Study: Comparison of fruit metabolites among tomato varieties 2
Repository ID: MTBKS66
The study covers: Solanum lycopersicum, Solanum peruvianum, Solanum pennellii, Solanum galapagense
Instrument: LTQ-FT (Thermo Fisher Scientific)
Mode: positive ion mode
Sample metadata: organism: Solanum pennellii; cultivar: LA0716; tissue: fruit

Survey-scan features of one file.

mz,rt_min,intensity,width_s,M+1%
472.285,46.63,1.6e4,12,-
994.603,46.66,1.6e5,18,92
864.352,46.66,8.5e4,18,42
1047.677,46.66,7.3e4,14,-
471.308,46.66,5.2e4,16,-
994.685,46.66,4.9e4,20,63
977.659,46.66,3.0e4,12,-
1482.926,46.66,2.6e4,16,-
1233.263,46.66,2.2e4,10,-
1482.855,46.66,2.0e4,12,-
997.050,46.66,2.0e4,14,-
511.291,46.66,1.8e4,51,-
528.795,46.66,1.7e4,32,-
980.562,46.66,1.3e4,16,-
977.597,46.70,1.8e5,14,49
1205.845,46.70,1.4e5,18,28
997.100,46.70,1.3e5,14,61
573.381,46.70,8.8e4,14,-
723.490,46.70,8.1e4,10,32
609.279,46.70,6.9e4,14,43
1240.758,46.70,5.9e4,12,99
1022.679,46.70,5.8e4,18,61
941.578,46.70,5.0e4,14,-
299.150,46.70,4.7e4,12,-
576.381,46.70,3.9e4,10,-
369.230,46.70,3.7e4,12,-
401.257,46.70,2.8e4,18,-
1005.081,46.70,2.7e4,10,115
1487.929,46.70,2.1e4,10,-
864.334,46.70,1.7e4,14,-
471.303,46.73,1.1e5,20,-
1015.551,46.73,5.4e4,10,63
1482.977,46.73,4.7e4,14,89
999.553,46.73,3.9e4,20,35
756.550,46.73,3.0e4,14,-
867.345,46.73,1.8e4,24,-
1244.857,46.73,1.7e4,22,-
1228.851,46.77,1.4e5,16,69
752.436,46.77,6.4e4,22,-
1228.773,46.77,3.3e4,14,-
1483.930,46.77,3.2e4,6,-
959.596,46.77,2.9e4,18,-
994.716,46.77,2.1e4,16,-
506.347,46.77,1.9e4,8,-
1098.577,46.77,1.4e4,14,-
996.712,46.77,1.2e4,10,-
712.545,46.80,6.6e4,23,-
379.039,46.83,6.8e4,10,-
758.570,46.83,2.4e4,60,-
769.552,46.83,1.9e4,28,-
380.033,46.86,1.7e5,11,15
378.031,46.86,8.3e4,11,-
457.282,46.86,6.5e4,9,-
325.671,46.86,4.4e4,30,-
716.509,46.86,3.2e4,11,36
540.614,46.86,2.1e4,11,-
1001.591,46.86,1.8e4,18,-
394.315,46.86,1.4e4,13,-
376.035,46.89,7.7e4,19,-
810.423,46.89,6.5e4,13,81
1123.693,46.89,6.1e4,17,70
485.314,46.89,5.5e4,13,-
1139.665,46.89,4.3e4,11,88
742.538,46.89,3.3e4,28,-
520.352,46.89,2.7e4,33,-
414.323,46.89,2.1e4,11,-
458.349,46.89,1.7e4,11,-
1055.078,46.92,2.6e4,9,-
1118.738,46.92,2.6e4,9,-
718.537,46.92,2.5e4,19,-
866.341,46.99,4.9e4,19,-
378.048,46.99,1.2e4,8,-
723.485,47.02,6.3e4,16,-
610.282,47.06,3.4e4,59,-
1229.775,47.06,3.1e4,52,37
753.443,47.06,2.2e4,23,-
1097.542,47.06,1.9e4,51,-
1482.856,47.06,1.5e4,15,-
995.601,47.09,1.0e5,27,-
573.381,47.09,5.5e4,16,-
1015.552,47.09,4.9e4,33,-
994.684,47.09,4.7e4,29,-
999.553,47.09,4.3e4,27,42
1229.819,47.09,3.2e4,27,-
941.554,47.09,3.0e4,8,65
994.542,47.09,1.5e4,33,-
996.602,47.12,1.3e5,23,61
723.490,47.12,7.1e4,19,-
1022.678,47.12,5.0e4,23,-
1047.679,47.12,4.4e4,25,56
941.579,47.12,4.1e4,21,46
1240.759,47.12,3.3e4,15,138
559.366,47.12,2.9e4,29,-
1482.980,47.12,2.9e4,25,92
369.230,47.12,2.7e4,17,-
977.687,47.12,2.6e4,23,-
1097.572,47.12,2.4e4,45,-
989.110,47.12,1.4e4,19,-
997.048,47.12,1.3e4,19,-
299.150,47.16,4.5e4,15,-
999.580,47.16,3.9e4,25,66
473.305,47.16,3.6e4,21,-
998.104,47.16,3.0e4,23,-
1204.774,47.16,2.9e4,33,89
1240.730,47.16,2.9e4,17,67
401.256,47.16,2.7e4,17,-
1482.926,47.16,2.1e4,14,-
472.312,47.16,1.7e4,19,-
995.625,47.19,9.2e4,27,-
236.185,47.19,7.2e4,29,-
1005.081,47.19,2.7e4,21,99
997.073,47.19,2.2e4,21,99
717.524,47.19,2.1e4,21,-
1487.937,47.19,2.0e4,27,-
609.279,47.23,6.5e4,52,-
1228.813,47.23,5.3e4,31,-
995.688,47.23,2.6e4,27,-
1242.273,47.23,1.4e4,15,-
994.600,47.26,1.3e5,27,-
752.942,47.26,5.0e4,27,-
1004.585,47.26,2.7e4,21,103
997.101,47.30,9.9e4,25,-
506.325,47.30,2.5e4,29,-
997.636,47.30,1.5e4,27,-
977.570,47.33,1.6e5,23,82
716.520,47.33,5.2e4,21,-
1228.771,47.33,5.0e4,50,-
740.504,47.33,4.3e4,23,43
527.267,47.33,3.5e4,50,-
741.523,47.33,3.4e4,27,49
1016.557,47.33,3.0e4,48,-
756.536,47.33,2.7e4,21,-
740.551,47.33,1.7e4,41,-
978.691,47.33,1.2e4,25,-
995.721,47.33,1.2e4,33,-
756.550,47.37,3.8e4,52,-
235.177,47.37,1.7e4,25,-
457.284,47.44,5.9e4,39,20
611.291,47.44,2.1e4,73,-
1139.673,47.47,4.0e4,16,-
376.044,47.47,2.9e4,23,-
469.358,47.47,1.8e4,12,-
1055.087,47.51,2.4e4,33,-
540.950,47.51,1.2e4,8,-
811.428,47.54,2.2e4,18,-
378.040,47.57,4.1e4,21,-
1206.831,47.57,3.0e4,35,-
376.030,47.57,1.3e4,12,-
379.036,47.57,1.2e4,29,-
866.338,47.61,2.5e4,21,-
753.441,47.61,2.0e4,19,-
995.577,47.61,1.9e4,16,-
1141.674,47.61,1.6e4,16,-
1125.699,47.61,1.5e4,16,-
698.565,47.64,3.2e4,33,-
599.415,47.64,1.8e4,30,-
506.331,47.68,3.9e4,12,-
1102.721,47.68,3.1e4,56,-
309.999,47.68,2.3e4,45,-
996.596,47.71,8.5e4,17,94
977.549,47.71,5.7e4,17,70
997.658,47.71,4.7e4,21,-
299.150,47.71,3.9e4,11,-
1017.581,47.71,3.7e4,19,-
741.520,47.71,3.4e4,26,-
1241.238,47.71,3.2e4,13,-
325.671,47.71,3.0e4,14,-
865.353,47.71,2.2e4,11,-
977.684,47.71,2.0e4,17,-
760.423,47.71,1.7e4,14,-
867.349,47.71,1.5e4,17,-
471.290,47.75,1.3e5,17,-
1230.854,47.75,6.2e4,56,-
941.598,47.75,5.9e4,17,74
994.579,47.75,5.1e4,11,-
1001.605,47.75,4.2e4,17,-
1005.080,47.75,3.6e4,15,85
998.100,47.75,3.2e4,11,-
401.256,47.75,3.2e4,13,-
573.379,47.75,3.1e4,15,-
1047.673,47.75,2.5e4,17,67
724.490,47.75,1.7e4,14,-
471.304,47.78,6.8e4,11,-
369.229,47.78,1.9e4,13,-
1004.579,47.78,1.7e4,13,-
541.280,47.85,2.8e4,29,-
236.185,47.89,8.9e4,39,-
1013.616,47.89,4.1e4,9,53
377.043,47.92,8.1e4,36,-
1029.592,47.92,6.1e4,13,56
764.537,47.92,2.8e4,21,60
991.627,47.92,2.3e4,7,-
266.233,47.92,1.5e4,26,-
1009.620,47.92,1.4e4,38,-
585.456,47.94,3.2e4,22,52
503.325,47.94,1.6e4,29,-
1242.847,48.00,1.0e5,18,75
1218.853,48.00,7.0e4,18,71
332.679,48.00,3.6e4,12,-
747.511,48.00,2.8e4,19,-
1061.583,48.00,2.1e4,18,141
1043.564,48.00,1.9e4,14,-
560.418,48.00,1.4e4,8,-
1124.645,48.00,1.1e4,37,-
1027.628,48.03,7.2e4,15,46
1036.689,48.03,6.6e4,14,55
708.389,48.03,2.1e4,12,-
1113.615,48.03,2.0e4,18,-
1005.642,48.03,1.9e4,12,-
1242.789,48.03,1.3e4,24,-
737.500,48.06,2.2e4,18,-
1022.699,48.06,2.2e4,15,-
336.327,48.06,1.5e4,19,-
485.305,48.09,3.4e4,20,-
878.359,48.09,3.1e4,15,46
249.207,48.09,1.8e4,70,-
607.268,48.09,1.4e4,36,-
740.553,48.09,1.3e4,31,-
1045.605,48.11,3.1e4,15,40
380.029,48.11,2.8e4,21,-
379.035,48.11,1.4e4,36,-
236.184,48.14,9.2e4,15,-
381.037,48.14,2.7e4,90,-
756.539,48.17,1.9e4,24,67
718.536,48.19,3.0e4,71,-
662.443,48.19,1.2e4,14,-
757.565,48.22,1.1e5,144,-
1029.589,48.22,6.5e4,11,-
994.640,48.22,3.2e4,12,46
1228.834,48.22,2.3e4,9,80
609.259,48.22,1.2e4,61,-
1097.587,48.24,3.3e4,9,64
1013.613,48.24,3.2e4,11,73
506.335,48.24,2.6e4,14,-
380.038,48.24,1.4e4,19,-
527.265,48.24,1.2e4,6,-
1139.665,48.27,7.7e4,105,63
1124.693,48.27,6.7e4,107,-
740.510,48.27,4.6e4,59,-
355.285,48.27,4.3e4,10,-
811.424,48.27,3.9e4,26,-
740.542,48.27,3.0e4,49,-
337.275,48.27,2.3e4,9,-
756.542,48.27,1.7e4,20,-
374.259,48.27,1.3e4,6,-
760.590,48.27,1.3e4,14,-
758.567,48.29,2.5e4,65,-
380.034,48.32,1.8e5,145,-
810.923,48.32,9.5e4,22,16
541.284,48.32,1.4e4,8,-
382.031,48.34,1.9e4,84,-
378.040,48.37,4.7e4,88,-
308.002,48.40,2.6e4,72,-
332.679,48.43,3.8e4,7,-
1043.564,48.43,1.9e4,19,80
1242.849,48.46,7.0e4,22,76
1023.637,48.46,4.4e4,19,40
708.389,48.46,2.2e4,13,-
881.359,48.46,1.3e4,13,-
485.319,48.49,2.2e4,17,-
1218.857,48.52,7.1e4,23,75
332.679,48.52,3.5e4,14,47
737.502,48.52,3.2e4,25,-
1022.725,48.52,1.4e4,19,-
1005.646,48.55,1.8e5,21,47
1027.631,48.55,1.5e5,25,54
520.351,48.55,1.1e5,62,25
878.361,48.55,3.6e4,24,-
457.282,48.55,2.6e4,78,-
1244.856,48.55,2.3e4,21,-
969.625,48.55,2.1e4,12,-
542.811,48.55,1.8e4,14,-
587.394,48.55,1.8e4,23,-
1495.749,48.55,1.8e4,10,-
1050.705,48.55,1.7e4,23,-
1036.691,48.59,8.5e4,23,51
1022.699,48.59,4.1e4,19,46
773.459,48.59,3.5e4,16,96
401.256,48.59,3.1e4,21,-
880.357,48.62,3.0e4,30,-
1024.614,48.62,1.4e4,21,173
879.362,48.65,1.7e4,27,-
1027.608,48.65,1.5e4,16,-
1061.584,48.69,3.3e4,23,-
472.302,48.69,1.2e4,26,-
897.635,48.72,1.4e4,59,-
1123.690,48.75,8.9e4,107,-
499.329,48.75,1.7e4,11,-
401.256,48.78,3.1e4,13,-
811.924,48.78,1.5e4,53,-
308.002,48.84,2.3e4,45,-
726.484,48.87,6.2e4,19,-
266.233,48.87,1.9e4,50,-
1062.587,48.87,1.9e4,73,-
534.364,48.87,1.5e4,11,-
691.447,48.90,5.8e4,19,37
415.271,48.93,1.0e5,12,18
541.283,48.93,2.3e4,14,-
485.325,48.93,1.5e4,20,-
377.038,48.95,1.5e4,82,-
1111.611,48.98,1.2e5,60,66
485.305,48.98,7.3e4,18,21
485.319,48.98,4.3e4,18,24
380.029,48.98,2.5e4,35,-
727.489,48.98,2.4e4,16,-
525.306,48.98,2.0e4,18,-
1111.557,48.98,1.9e4,42,45
699.437,48.98,1.5e4,9,-
379.035,48.98,1.2e4,29,-
541.280,49.01,2.8e4,27,-
1125.695,49.01,2.6e4,53,-
700.540,49.01,1.4e4,19,-
1043.600,49.08,1.8e5,24,58
377.044,49.08,7.7e4,13,-
1022.634,49.11,8.1e4,24,58
521.354,49.11,2.4e4,40,-
1027.586,49.11,2.0e4,25,50
969.624,49.11,1.8e4,20,-
1023.703,49.11,1.7e4,18,-
773.960,49.11,1.6e4,16,-
520.341,49.11,1.6e4,48,-
1043.559,49.11,1.4e4,54,-
1005.671,49.11,1.2e4,14,-
1043.631,49.11,1.2e4,20,-
708.054,49.14,1.4e4,47,-
1036.690,49.18,1.1e5,24,51
309.999,49.18,2.4e4,24,-
555.296,49.18,2.1e4,14,-
333.181,49.18,1.9e4,8,-
587.394,49.18,1.9e4,18,-
499.329,49.21,1.1e5,14,22
534.368,49.21,4.4e4,16,-
1125.620,49.21,2.2e4,12,44
1005.609,49.21,2.2e4,24,74
702.541,49.21,1.5e4,18,-
539.322,49.21,1.2e4,16,-
721.458,49.25,2.6e4,18,-
1041.641,49.25,1.7e4,18,-
573.377,49.25,1.4e4,16,-
401.255,49.28,3.6e4,16,-
738.482,49.28,1.5e4,14,-
1244.864,49.28,1.5e4,24,-
732.565,49.28,1.5e4,22,-
1057.616,49.28,1.4e4,30,-
332.679,49.31,2.8e4,16,-
236.184,49.35,9.9e4,63,-
658.512,49.35,1.2e4,15,-
469.356,49.38,3.6e4,34,-
609.271,49.42,6.4e4,28,-
526.433,49.42,1.7e4,17,-
266.233,49.42,1.6e4,33,-
756.540,49.42,1.6e4,38,-
1123.642,49.42,1.2e4,28,62
540.603,49.42,1.2e4,11,-
610.288,49.45,1.3e5,34,-
738.511,49.45,9.6e4,41,41
376.035,49.45,9.0e4,111,-
540.614,49.45,6.0e4,21,73
1141.669,49.45,1.9e4,67,-
810.422,49.48,1.1e5,55,39
607.267,49.48,1.9e4,17,-
379.040,49.51,9.1e4,114,-
1103.714,49.51,1.2e4,44,-
380.029,49.54,2.8e4,36,-
1119.737,49.54,2.4e4,43,-
379.035,49.54,1.4e4,61,-
415.269,49.57,3.5e4,8,-
1050.704,49.57,2.2e4,36,-
1241.832,49.57,1.7e4,19,-
614.487,49.57,1.5e4,10,-
1023.636,49.60,6.0e4,23,72
1005.635,49.60,5.0e4,14,-
708.389,49.60,1.9e4,31,-
520.351,49.64,1.4e5,8,19
587.394,49.64,2.6e4,10,-
1022.721,49.64,2.1e4,21,51
415.272,49.68,1.5e5,13,20
1111.617,49.68,1.2e5,15,61
737.504,49.68,6.4e4,15,-
880.360,49.68,6.3e4,17,-
332.679,49.68,5.3e4,25,-
773.966,49.68,4.2e4,11,-
1075.711,49.68,2.6e4,11,52
1027.584,49.68,2.2e4,13,66
1036.643,49.68,2.2e4,17,66
520.352,49.71,1.7e5,19,-
969.631,49.71,5.8e4,13,-
878.364,49.71,5.5e4,21,38
1218.864,49.71,2.6e4,13,-
1025.127,49.71,2.4e4,11,84
573.380,49.71,2.1e4,13,-
1006.610,49.71,1.7e4,11,-
1022.635,49.75,1.1e5,23,-
1050.711,49.75,3.3e4,17,76
1022.604,49.75,2.9e4,11,-
541.282,49.75,2.9e4,19,-
336.328,49.75,2.2e4,23,-
1112.561,49.75,1.2e4,24,-
1244.881,49.78,1.5e4,13,-
882.357,49.78,1.3e4,17,-
